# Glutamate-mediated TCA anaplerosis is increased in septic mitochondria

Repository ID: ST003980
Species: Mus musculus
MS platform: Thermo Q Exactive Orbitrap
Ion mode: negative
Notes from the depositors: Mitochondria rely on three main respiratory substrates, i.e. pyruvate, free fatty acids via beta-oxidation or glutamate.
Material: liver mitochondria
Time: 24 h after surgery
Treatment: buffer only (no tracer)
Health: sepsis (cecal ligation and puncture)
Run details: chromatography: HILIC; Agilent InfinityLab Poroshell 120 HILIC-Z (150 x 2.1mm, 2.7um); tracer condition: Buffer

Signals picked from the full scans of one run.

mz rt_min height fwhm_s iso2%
185.023 8.78 3.8e5 4 -
202.096 8.78 3.2e5 3 -
162.840 8.78 2.8e5 3 -
201.803 8.78 2.6e5 3 -
160.842 8.78 2.5e5 3 -
176.057 8.78 2.4e5 4 -
74.940 8.78 2.1e5 3 -
374.087 8.79 1.2e6 4 35
136.892 8.79 5.1e5 5 -
176.982 8.79 2.5e5 5 -
326.066 8.80 1.2e6 5 32
92.928 8.80 1.2e6 5 -
94.925 8.80 7.5e5 5 -
298.144 8.80 4.0e5 7 -
265.113 8.80 2.8e5 4 -
330.134 8.80 2.1e5 8 -
116.973 8.81 1.2e6 7 -
187.073 8.81 7.4e5 8 -
118.970 8.81 3.6e5 7 -
377.087 8.82 2.0e6 6 31
154.929 8.82 7.9e5 13 -
396.070 8.82 2.2e5 5 -
436.088 8.82 2.0e5 8 -
286.972 8.82 1.9e5 5 -
146.983 8.83 1.0e6 5 -
148.980 8.83 2.5e5 5 -
194.096 8.83 2.1e5 11 -
307.068 8.83 1.8e5 14 -
139.081 8.84 4.5e6 3 -
278.116 8.84 3.6e5 8 -
227.141 8.85 3.1e6 20 -
201.039 8.85 1.9e6 6 -
243.100 8.85 4.8e5 21 -
420.114 8.85 2.6e5 6 -
229.013 8.86 4.2e6 9 -
171.028 8.86 2.7e6 8 -
208.984 8.86 1.1e6 6 -
253.032 8.86 3.1e5 9 -
247.015 8.86 2.9e5 8 -
215.055 8.87 1.6e6 8 5
116.036 8.87 4.7e5 12 -
431.143 8.87 3.3e5 8 -
187.023 8.88 2.6e5 9 -
212.076 8.91 2.5e6 57 -
289.034 8.91 1.8e6 9 -
178.973 8.91 1.4e6 27 -
138.075 8.91 1.1e6 8 -
221.084 8.91 8.1e5 7 -
259.023 8.91 6.4e5 10 -
223.000 8.91 6.2e5 26 -
280.169 8.91 5.6e5 25 -
311.016 8.91 4.1e5 8 -
116.051 8.91 4.1e5 9 -
228.144 8.91 3.9e5 19 -
282.959 8.91 3.6e5 34 -
138.077 8.91 3.5e5 8 -
251.095 8.91 3.2e5 6 -
137.068 8.91 2.3e5 7 -
200.955 8.91 2.0e5 17 -
259.040 8.91 2.0e5 6 -
285.087 8.92 8.7e5 10 -
128.036 8.93 4.0e6 5 -
225.065 8.93 1.9e5 9 -
372.093 8.94 2.6e6 8 -
162.020 8.94 6.1e5 315 -
410.049 8.94 2.7e5 8 -
245.115 8.95 1.4e6 8 -
94.030 8.95 1.2e6 513 -
348.048 8.95 3.3e5 12 -
150.056 8.95 3.3e5 285 -
454.096 8.95 3.2e5 8 -
388.066 8.95 3.1e5 9 -
603.167 8.95 2.2e5 5 -
123.009 8.95 1.8e5 69 -
210.039 8.96 5.2e5 8 -
129.039 8.96 2.5e5 8 -
185.044 8.98 2.9e6 9 -
309.144 8.99 3.0e5 19 -
260.977 9.01 3.1e5 33 -
287.995 9.05 2.0e5 64 -
220.120 9.09 5.4e5 9 -
202.027 9.09 4.3e5 110 -
498.168 9.09 2.4e5 16 -
368.095 9.10 1.0e6 9 -
322.115 9.11 3.6e6 8 2
404.119 9.11 3.4e5 9 -
218.007 9.14 2.9e5 77 -
302.056 9.14 1.8e5 11 -
156.991 9.17 3.4e5 205 -
274.992 9.17 2.2e5 11 -
261.030 9.18 2.8e5 120 -
253.010 9.19 8.3e5 11 -
136.041 9.19 5.9e5 570 -
203.024 9.19 5.0e5 118 -
185.044 9.20 4.2e6 33 -
217.004 9.20 4.2e6 53 -
201.026 9.20 3.4e6 30 -
127.015 9.20 2.5e6 53 -
159.103 9.20 2.3e6 177 -
208.066 9.20 1.0e6 90 -
110.976 9.20 9.4e5 63 -
157.012 9.20 5.6e5 40 -
155.002 9.20 5.3e5 63 -
160.999 9.20 4.5e5 39 -
118.030 9.20 4.5e5 564 -
126.031 9.20 2.7e5 303 -
187.042 9.20 2.5e5 32 -
241.107 9.20 2.2e5 39 -
271.038 9.21 3.9e5 11 -
349.050 9.21 2.7e5 37 -
345.277 9.21 2.2e5 63 -
325.018 9.22 2.2e5 35 -
249.056 9.23 8.6e5 10 8
299.007 9.24 6.1e5 40 -
265.120 9.25 1.4e6 16 -
305.024 9.25 1.3e6 33 -
387.028 9.25 4.9e5 31 -
259.131 9.25 3.0e5 8 -
421.077 9.27 6.1e5 10 -
202.030 9.28 2.1e5 42 -
266.124 9.28 2.0e5 16 -
283.030 9.29 6.4e5 41 -
483.135 9.30 7.2e5 42 -
141.014 9.30 1.8e5 16 -
423.114 9.33 3.8e5 39 -
402.135 9.33 3.3e5 125 -
119.035 9.35 9.3e5 2 -
300.050 9.35 7.9e5 17 -
169.018 9.35 6.0e5 27 -
210.045 9.35 3.4e5 10 -
381.011 9.35 2.4e5 36 -
136.992 9.35 2.1e5 32 -
300.041 9.37 1.5e6 30 -
119.025 9.38 2.1e5 317 -
235.110 9.43 4.6e5 13 -
279.136 9.44 2.3e5 22 -
306.068 9.45 3.3e5 7 -
272.090 9.46 1.8e6 6 -
119.035 9.46 8.1e5 4 -
306.069 9.48 4.1e5 8 -
335.137 9.52 7.2e5 10 -
272.090 9.54 2.9e6 5 -
75.009 9.55 2.2e6 207 -
122.025 9.55 1.8e6 207 -
105.038 9.55 1.5e6 208 -
119.035 9.55 9.4e5 7 -
288.067 9.55 6.2e5 12 -
129.020 9.55 2.4e5 183 -
100.004 9.55 2.1e5 70 -
410.063 9.56 1.5e6 16 5
360.124 9.56 1.1e6 13 -
613.162 9.56 9.3e5 6 8
307.076 9.56 6.8e5 8 -
344.033 9.56 4.4e5 14 -
404.046 9.56 3.0e5 15 -
273.147 9.56 2.8e5 9 -
228.100 9.56 2.5e5 8 -
210.089 9.56 2.4e5 12 -
388.068 9.56 1.9e5 16 -
635.144 9.57 1.2e6 6 9
350.041 9.57 1.0e6 16 -
254.079 9.57 5.0e5 10 -
679.107 9.57 3.0e5 14 -
418.071 9.57 2.7e5 7 -
426.037 9.57 2.4e5 16 -
541.308 9.57 2.0e5 15 -
440.053 9.58 9.6e5 8 -
462.035 9.58 4.9e5 10 -
657.125 9.58 4.5e5 12 -
670.176 9.58 3.5e5 19 -
354.062 9.58 2.0e5 11 -
244.961 9.59 9.9e5 11 -
189.041 9.59 3.0e5 10 -
168.944 9.59 2.7e5 19 -
230.945 9.61 2.1e5 15 -
260.105 9.62 4.5e5 11 -
453.103 9.62 4.4e5 14 -
318.078 9.62 2.8e5 9 -
174.020 9.63 1.9e5 290 -
192.989 9.64 2.6e6 18 -
229.013 9.64 5.1e5 17 -
237.015 9.65 1.4e6 18 -
274.992 9.65 6.6e5 18 -
296.974 9.66 6.7e5 19 -
319.019 9.66 3.4e5 19 -
341.110 9.67 4.5e6 8 -
288.121 9.67 4.4e6 6 -
185.044 9.67 4.1e6 8 -
615.276 9.67 2.0e5 8 -
166.018 9.68 1.2e6 8 -
119.035 9.68 9.0e5 4 -
244.095 9.68 3.3e5 12 -
318.150 9.68 2.1e5 10 -
113.025 9.69 2.8e5 511 -
185.044 9.70 4.4e6 2 -
217.004 9.70 3.4e6 5 -
201.026 9.70 2.8e6 11 -
127.015 9.70 2.0e6 11 -
310.103 9.72 1.9e6 9 -
392.107 9.72 2.3e5 9 -
